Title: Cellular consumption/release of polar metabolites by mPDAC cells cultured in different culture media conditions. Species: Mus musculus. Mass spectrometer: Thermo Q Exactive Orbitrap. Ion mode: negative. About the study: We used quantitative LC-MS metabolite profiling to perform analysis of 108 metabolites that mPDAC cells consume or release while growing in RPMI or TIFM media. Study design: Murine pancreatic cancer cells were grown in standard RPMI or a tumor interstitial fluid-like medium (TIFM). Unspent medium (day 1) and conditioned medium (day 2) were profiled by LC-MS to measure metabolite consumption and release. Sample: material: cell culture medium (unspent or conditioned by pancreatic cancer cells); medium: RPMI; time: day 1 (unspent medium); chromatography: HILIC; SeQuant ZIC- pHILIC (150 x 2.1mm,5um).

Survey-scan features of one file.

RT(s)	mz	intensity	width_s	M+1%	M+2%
521	77.970	2.1e4	22	-	-
521	297.919	2.0e4	28	-	-
521	326.094	2.0e4	12	-	-
521	184.038	1.9e4	23	-	-
522	338.007	9.2e4	11	-	-
522	542.034	4.7e4	12	-	-
522	94.989	2.8e4	17	-	-
522	662.403	2.2e4	23	-	-
523	164.040	1.6e5	11	-	-
523	200.058	5.6e4	12	-	-
523	236.955	5.6e4	30	-	-
523	296.085	4.2e4	11	-	-
523	172.967	4.1e4	11	-	-
523	136.034	3.9e4	11	-	-
523	171.053	2.9e4	10	-	-
523	865.168	2.2e4	11	-	-
523	391.911	2.2e4	17	-	-
523	159.493	1.9e4	16	-	-
524	313.933	1.3e5	27	-	-
524	234.923	1.1e5	27	-	-
524	237.952	3.8e4	31	-	-
524	115.004	3.5e4	13	-	-
524	345.020	3.1e4	14	-	-
524	233.976	2.7e4	33	-	-
524	140.987	2.0e4	11	-	-
524	119.010	2.0e4	10	-	-
525	292.894	1.1e5	27	-	-
525	115.034	6.6e4	12	-	-
525	370.872	5.8e4	24	-	-
525	220.938	3.0e4	34	-	-
525	145.052	2.4e4	21	-	-
525	139.977	1.9e4	30	-	-
527	233.926	1.5e5	30	-	-
527	173.083	1.2e5	11	-	-
527	311.904	7.8e4	27	-	-
527	172.953	5.2e4	30	-	-
527	312.901	5.2e4	25	-	-
527	162.961	5.0e4	36	-	-
527	169.851	4.3e4	8	-	-
527	290.896	3.4e4	30	-	-
